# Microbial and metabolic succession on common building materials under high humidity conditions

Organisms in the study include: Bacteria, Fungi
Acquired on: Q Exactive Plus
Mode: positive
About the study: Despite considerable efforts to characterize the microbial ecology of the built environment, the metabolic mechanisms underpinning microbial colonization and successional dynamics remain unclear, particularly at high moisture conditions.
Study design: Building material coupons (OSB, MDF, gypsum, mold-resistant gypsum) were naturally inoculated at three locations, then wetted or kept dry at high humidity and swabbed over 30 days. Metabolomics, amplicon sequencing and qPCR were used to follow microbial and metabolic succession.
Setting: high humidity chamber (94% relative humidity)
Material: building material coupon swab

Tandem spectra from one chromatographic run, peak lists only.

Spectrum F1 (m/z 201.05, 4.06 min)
98.9860 100
127.0175 12
145.0368 4
56.9663 3
89.9755 3
138.8362 2
68.9837 2
84.9619 2
57.0354 2
88.0774 2
95.0872 2
134.9256 2
83.0868 2
69.9940 2

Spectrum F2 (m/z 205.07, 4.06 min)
149.0252 100
57.0715 19
121.0302 19
56.9663 13
205.0733 11
84.9615 6
65.0401 5
154.9445 4
150.0289 3
121.0414 3
81.0313 2
182.1230 2
113.8764 2
132.9596 2
122.0884 2
65.0366 2
67.0558 2
84.1067 2

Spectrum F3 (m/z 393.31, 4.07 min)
132.0675 100
160.0625 93
261.1110 36
86.0618 32
74.0617 17
114.0570 15
56.0510 14
102.0570 12
88.0410 5
60.0459 5
335.0754 4
113.8760 3
298.0569 3
89.9741 3
374.8005 3
149.8762 3
129.0876 3
55.9267 2

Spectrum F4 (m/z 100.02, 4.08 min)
55.0559 100
81.0718 59
83.0508 26
83.0873 26
59.0507 16
79.0560 16
89.9759 14
51.0551 8

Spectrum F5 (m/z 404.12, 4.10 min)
149.0468 100
151.0262 45
361.2437 38
360.2416 37
150.0469 30
151.0432 19
362.2428 15
152.0263 13
167.0580 12
169.0372 6
153.0234 5
84.9613 4
56.9664 4
171.0341 4
89.9767 3
168.0567 3
141.0424 3
113.8725 2

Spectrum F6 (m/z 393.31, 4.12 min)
160.0624 100
132.0674 65
261.1107 53
86.0617 31
74.0617 16
56.0510 15
114.0568 8
102.0568 5
336.1488 4
89.9733 4
88.0405 3
194.9357 3
72.8813 3
329.7549 3
279.0134 3
78.9471 3
60.0459 3
279.2921 3

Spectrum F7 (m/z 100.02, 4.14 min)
55.0559 100
81.0717 73
83.0509 62
83.0872 47
59.0506 30
58.0667 11
79.0560 11
71.0507 9
82.0748 8
78.0732 6
89.9762 6

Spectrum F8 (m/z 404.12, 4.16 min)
149.0469 100
151.0263 47
150.0465 32
361.2427 27
360.2398 25
152.0266 15
151.0443 13
167.0584 12
153.0237 12
169.0368 6
84.9613 6
362.2452 4
168.0584 3
56.9664 3
220.9793 3
170.0373 3
89.9723 3
162.1548 2

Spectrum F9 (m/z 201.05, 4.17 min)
98.9859 100
145.0365 22
56.9663 8
69.0715 7
127.0169 7
88.0775 7
57.0713 6
55.0556 5
95.0869 5
99.0307 4
81.0714 4
89.9760 4
113.8752 4
142.1550 3
84.9616 3
118.8825 3
67.0558 3
107.9349 3

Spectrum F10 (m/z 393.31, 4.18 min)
132.0673 100
160.0625 77
86.0617 27
261.1108 24
74.0616 12
56.0508 6
114.0568 6
203.0701 5
72.8800 5
102.0567 5
78.1125 4

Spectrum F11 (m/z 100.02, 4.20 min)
55.0558 100
83.0511 62
81.0715 45
83.0872 42
79.0561 12
72.8809 9
89.9782 9
73.0240 7
51.0295 7
51.9620 7

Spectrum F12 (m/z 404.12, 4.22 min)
149.0468 100
361.2424 45
151.0263 35
150.0471 30
360.2401 29
362.2417 18
151.0438 14
167.0573 11
152.0263 4
84.9613 4
97.0307 4
217.0781 4
169.0365 4
153.0234 4
246.1009 3
298.3304 3
329.3586 3
100.9637 3

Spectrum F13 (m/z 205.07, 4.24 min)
149.0252 100
57.0716 22
121.0302 17
56.9662 13
89.9754 4
72.9391 4
115.0078 3
84.9616 3

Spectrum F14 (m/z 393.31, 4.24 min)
132.0675 100
160.0623 95
86.0617 28
261.1121 27
74.0617 21
114.0570 9
56.0509 9
113.8765 6
89.9780 5
310.9723 5
102.0569 5
274.2182 5
60.0460 4
128.9579 4

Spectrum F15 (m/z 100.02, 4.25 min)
55.0558 100
83.0508 73
83.0872 60
81.0715 54
59.0507 26
71.0503 15
72.8809 14
79.0556 12
85.9204 11

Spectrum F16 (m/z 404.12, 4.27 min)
149.0468 100
151.0262 46
150.0466 31
361.2436 26
360.2428 20
167.0577 16
151.0437 9
169.0367 8
362.2423 6
153.0238 6
73.0484 6
379.8001 5
395.9947 5
72.8814 5
75.0277 4
115.1449 4
67.9113 3

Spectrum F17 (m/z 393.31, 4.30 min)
132.0674 100
160.0623 72
86.0618 44
74.0616 37
261.1126 13
56.0510 13
114.0562 12
136.9559 7
237.8041 7
181.0647 6
128.0726 6
74.0560 5
83.1056 5
88.0233 5
62.9374 5
67.9389 5

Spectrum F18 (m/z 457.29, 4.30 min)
97.0779 100
70.0669 85
116.0724 68
72.0824 62
111.0936 57
58.0667 55
141.1043 54
132.0674 52
228.1373 47
114.0567 46
152.1200 39
86.0616 35
99.0934 34
276.0367 28
125.1093 28
143.0835 17
256.1329 17
98.0857 17

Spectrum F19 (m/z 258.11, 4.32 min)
84.9616 100
56.9665 55
75.0277 36
59.0506 29
104.1090 25
57.0715 12
241.0449 11
98.9773 10
217.0772 9
131.0402 8
89.9757 8
197.0525 7
72.8811 6
113.8735 6
117.9626 6
138.0695 6
179.0820 6
57.0351 6

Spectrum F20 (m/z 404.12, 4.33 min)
149.0469 100
151.0261 61
361.2445 29
150.0466 27
151.0434 26
152.0266 20
167.0580 17
360.2428 16
362.2401 14
169.0373 7
153.0234 7
84.9615 7
73.0486 4
170.0361 4
242.7854 3
96.9535 3
55.9000 3
87.9240 2

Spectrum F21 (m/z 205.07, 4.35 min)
149.0253 100
57.0714 15
121.0303 14
84.9614 11
113.8770 8
65.0401 6
57.8937 5
74.8927 5

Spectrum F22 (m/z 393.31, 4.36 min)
160.0623 100
132.0673 89
86.0617 32
261.1103 29
114.0567 12
102.0565 10
56.0509 10
74.0617 9
89.9753 6
279.0310 6
72.8794 6
70.9913 5

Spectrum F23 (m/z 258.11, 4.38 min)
84.9614 100
56.9663 47
75.0278 45
59.0507 18
57.0714 15
104.1087 12
217.0787 11
149.0469 8
69.0463 8
80.9872 8
124.9924 8
104.0279 7
99.9940 7
109.9491 7

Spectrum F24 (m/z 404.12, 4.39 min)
149.0468 100
151.0262 47
360.2400 37
150.0464 32
361.2427 29
151.0430 17
362.2425 16
167.0579 13
152.0257 5
169.0376 5
153.0234 4
84.9614 3
75.0277 3
113.8727 3
201.9949 3
169.0547 3
168.0580 3
326.9775 3

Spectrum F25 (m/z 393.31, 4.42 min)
132.0673 100
160.0625 88
86.0616 40
261.1107 34
74.0618 27
56.0509 17
114.0568 15
102.0567 6
60.0459 5
390.1640 4
72.8770 3

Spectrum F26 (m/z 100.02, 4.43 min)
55.0558 100
83.0508 83
83.0872 71
81.0716 55
71.0508 14
79.0558 13
59.0505 11
69.0351 11
72.9407 8

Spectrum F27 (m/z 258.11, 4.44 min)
84.9615 100
75.0276 56
56.9663 35
57.0715 16
104.1084 15
59.0507 14
241.0450 12
195.0368 11
149.0486 9
113.8740 9
89.9778 8
217.0772 8
93.0383 7
222.0251 7
189.8720 7
75.9711 6
71.0869 6

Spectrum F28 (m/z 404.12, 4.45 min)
149.0468 100
361.2443 45
151.0263 44
150.0470 37
360.2411 36
151.0443 23
362.2423 17
167.0578 7
153.0234 7
152.0274 6
84.9614 6
169.0367 5
184.1292 4
72.8812 4
400.9119 4
178.1518 4
136.1298 3
81.8769 3

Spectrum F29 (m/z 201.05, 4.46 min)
57.0714 100
88.0775 83
69.0715 72
56.9663 71
84.9617 63
117.0418 57
145.0365 56
95.0871 55
99.0311 54
83.0506 54
98.9857 53
102.0936 50
192.1313 49
67.0559 49
55.0557 45
81.0716 44
101.0617 44
75.8847 39

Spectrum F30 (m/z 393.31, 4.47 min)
160.0623 100
132.0673 97
86.0618 36
261.1113 30
74.0616 21
56.0510 17
102.0568 13
114.0567 13
88.0410 4
273.8789 3
84.9611 3
316.0190 3
153.1026 3
195.9410 3
356.0654 2
60.0460 2
127.0684 2
113.8798 2

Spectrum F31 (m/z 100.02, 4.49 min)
55.0559 100
83.0509 62
81.0717 60
83.0872 51
59.0508 18
71.0508 12
79.0559 10
56.0163 7
58.0669 6

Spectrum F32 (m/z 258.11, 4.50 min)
84.9615 100
75.0277 43
56.9663 29
104.1090 28
241.0446 15
217.0789 10
57.0713 10
189.0825 10
72.8820 9
98.9769 8
59.0507 8
131.0408 7
89.9762 6
52.9112 5
67.0559 5

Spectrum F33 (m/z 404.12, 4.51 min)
149.0468 100
151.0262 72
361.2434 36
360.2429 25
150.0477 22
362.2432 10
151.0438 10
167.0579 9
152.0269 8
153.0231 7
169.0368 6
313.6965 5
365.9125 4
173.1399 4
158.2002 4
55.0702 4
53.0594 4
51.9212 3

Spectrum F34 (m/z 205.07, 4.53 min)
149.0253 100
57.0713 20
121.0304 11
84.9612 8
56.9662 7
72.8794 7
113.8756 6
165.9629 5
98.0826 4
70.9285 4

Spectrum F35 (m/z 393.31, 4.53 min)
160.0624 100
132.0675 84
261.1111 27
86.0618 26
74.0616 17
56.0510 7
114.0566 5
102.0568 5
88.0409 4
60.0459 3
349.3709 3
149.0251 3
133.0968 3
89.9755 3
67.9220 2
54.0430 2

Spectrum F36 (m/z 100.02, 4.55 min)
55.0558 100
83.0508 69
81.0717 58
83.0873 48
71.0509 16
59.0507 12
79.0557 12
53.0401 10
82.0751 8
89.9736 5
72.8806 5
58.0303 5
58.0667 5

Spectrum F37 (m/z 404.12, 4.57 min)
149.0468 100
361.2425 40
151.0263 40
150.0462 29
360.2411 23
151.0435 20
167.0576 14
152.0265 12
362.2414 6
169.0369 5
153.0235 5
84.9614 4
75.0278 4
89.9766 3
155.9482 3
168.0576 3
172.8820 3
64.9210 3

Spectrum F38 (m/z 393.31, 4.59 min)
132.0673 100
160.0624 76
86.0618 29
261.1106 25
74.0617 10
56.0511 10
102.0574 7
89.9736 7
114.0570 7
72.8795 7
274.1622 6
316.0894 6

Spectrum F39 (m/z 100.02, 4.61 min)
55.0558 100
83.0509 77
81.0716 64
83.0872 36
79.0559 26
59.0508 21
71.0508 13
82.0751 10
69.0350 7
55.0196 5

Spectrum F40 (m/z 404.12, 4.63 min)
149.0467 100
151.0259 54
150.0463 36
361.2418 35
360.2416 31
151.0437 23
152.0260 18
167.0575 17
362.2399 8
153.0229 7
84.9612 7
307.0729 6
349.2219 5
113.8779 5
390.6830 5
75.0279 5

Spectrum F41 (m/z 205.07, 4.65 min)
149.0253 100
57.0714 24
121.0305 14
56.9663 7
94.0510 6
84.9616 5

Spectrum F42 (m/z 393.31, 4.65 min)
160.0625 100
132.0672 79
261.1112 47
86.0616 32
74.0616 20
56.0510 7
60.0458 7
114.0567 6
89.9752 6
113.8736 5
241.9104 5
350.2440 5
102.0564 4
84.9614 4
57.0592 4
149.0250 4
88.0410 4
72.8810 4

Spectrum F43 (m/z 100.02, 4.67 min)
83.0510 100
55.0558 95
81.0716 64
83.0871 37
71.0508 16
59.0507 13
82.0750 11
72.8800 9
69.0350 9
88.9166 8
53.0400 8
57.0347 8

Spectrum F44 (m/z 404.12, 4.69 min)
149.0468 100
361.2436 40
151.0259 37
360.2420 34
150.0466 28
151.0441 16
167.0576 15
362.2410 12
152.0262 7
169.0374 5
84.9614 4
89.9685 4
113.8656 3
169.0545 3
49.9998 2

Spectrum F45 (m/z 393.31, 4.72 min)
132.0676 100
160.0625 98
86.0618 30
261.1115 23
74.0619 17
114.0569 14
56.0510 10
102.0568 10
149.0259 6
88.0414 5
60.0458 3
72.8801 3
262.2154 3
380.3329 3
275.0693 3
241.0551 3
130.8392 2

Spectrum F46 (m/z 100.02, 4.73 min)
55.0559 100
83.0507 86
81.0716 51
83.0871 44
59.0507 20
71.0505 11
53.0400 10

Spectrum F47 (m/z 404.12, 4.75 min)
149.0467 100
361.2427 47
151.0264 43
360.2423 33
150.0473 32
151.0441 21
152.0257 20
362.2395 13
167.0579 13
72.8784 7
305.7276 6
110.0587 6
346.3606 6
84.9616 6
316.0613 6
97.0147 5
180.9579 5
81.0468 5

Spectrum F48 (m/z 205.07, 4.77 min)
149.0252 100
57.0714 22
121.0302 16
84.9614 6
56.9663 4
65.0401 3
114.9500 3
158.9759 3
202.7958 3
87.0465 2
70.9596 2

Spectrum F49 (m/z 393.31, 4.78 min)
132.0673 100
160.0621 82
261.1107 37
86.0618 26
74.0616 20
56.0510 11
114.0569 9
102.0570 8
88.0411 7
60.0459 7
305.8706 5
149.0260 5
196.9619 5
143.9170 5
89.9750 5

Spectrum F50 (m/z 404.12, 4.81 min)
149.0471 100
151.0259 48
361.2429 35
360.2398 27
150.0471 23
167.0577 15
152.0262 7
169.0367 6
362.2432 5
168.0579 4
84.9616 4
72.8810 4
89.9713 4
89.9766 3
80.9261 3
56.0009 3

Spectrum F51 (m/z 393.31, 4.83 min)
132.0674 100
160.0625 95
261.1110 35
86.0617 24
74.0615 23
89.9769 8
56.0510 7
113.8732 7
390.1717 6
339.0158 6

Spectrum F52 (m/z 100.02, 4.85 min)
55.0558 100
83.0509 87
81.0716 74
83.0873 46
59.0508 30
79.0560 19
71.0508 18
53.0400 13
82.0749 10
58.0302 4
58.0668 4
57.0351 3
69.0351 3
55.0193 2
89.9735 2
80.0591 2
88.8999 2
80.9551 2

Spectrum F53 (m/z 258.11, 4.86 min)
84.9615 100
75.0279 58
56.9664 45
104.1089 31
59.0507 17
95.0872 14
57.0715 13
189.0838 10
71.0507 9
131.0397 9
113.8733 8
93.0385 8
142.1426 8
241.0463 8
167.9731 8
72.8808 8
149.0485 8
232.8300 8

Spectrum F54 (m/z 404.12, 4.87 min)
149.0468 100
151.0260 46
361.2436 37
150.0468 34
360.2413 20
151.0441 20
152.0261 16
167.0576 15
362.2409 14
84.9615 6
153.0233 6
169.0365 5
334.9062 4
258.0627 4
89.9796 3
148.0314 3
51.9805 3

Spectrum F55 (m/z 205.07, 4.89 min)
149.0254 100
56.9663 13
121.0307 12
57.0714 8
113.8754 6
89.9761 4
84.9610 4
72.8808 4
98.9771 4
159.9473 4
173.9628 4
105.0828 3
57.9096 3

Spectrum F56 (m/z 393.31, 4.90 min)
160.0627 100
132.0675 100
86.0618 24
261.1111 23
74.0617 12
114.0571 10
102.0569 9
60.0459 5
149.0255 5
56.0510 4
150.0287 3
88.0409 3
310.1096 3
215.0111 2
84.9615 2
317.2809 2
210.1154 2
109.8765 2

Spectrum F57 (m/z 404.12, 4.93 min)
149.0469 100
151.0263 49
360.2409 40
361.2426 35
150.0463 25
151.0435 22
167.0580 13
362.2404 12
152.0266 8
169.0371 5
113.8736 4
288.1190 4
235.9714 3
61.0564 3
105.9155 3

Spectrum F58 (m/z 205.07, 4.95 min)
149.0253 100
57.0715 21
121.0302 11
56.9663 5
150.0288 4
84.9613 4
89.9759 4
132.9607 3
154.9343 3
87.0457 3
72.8817 3
58.9035 2

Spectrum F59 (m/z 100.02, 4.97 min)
55.0558 100
83.0508 83
81.0716 75
83.0872 47
59.0508 25
79.0560 24
71.0509 20
69.0350 17
82.0747 12
53.0400 12
58.0667 9
57.0350 6
58.0303 5
56.0508 3
72.8806 3

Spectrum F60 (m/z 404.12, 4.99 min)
149.0468 100
151.0259 61
360.2411 37
361.2438 32
150.0467 26
362.2430 17
152.0260 16
151.0443 14
167.0576 14
153.0243 5
89.9777 4
170.0375 4
340.9609 4
56.9662 4
169.0367 4
189.0824 4
140.1871 3
87.0255 3
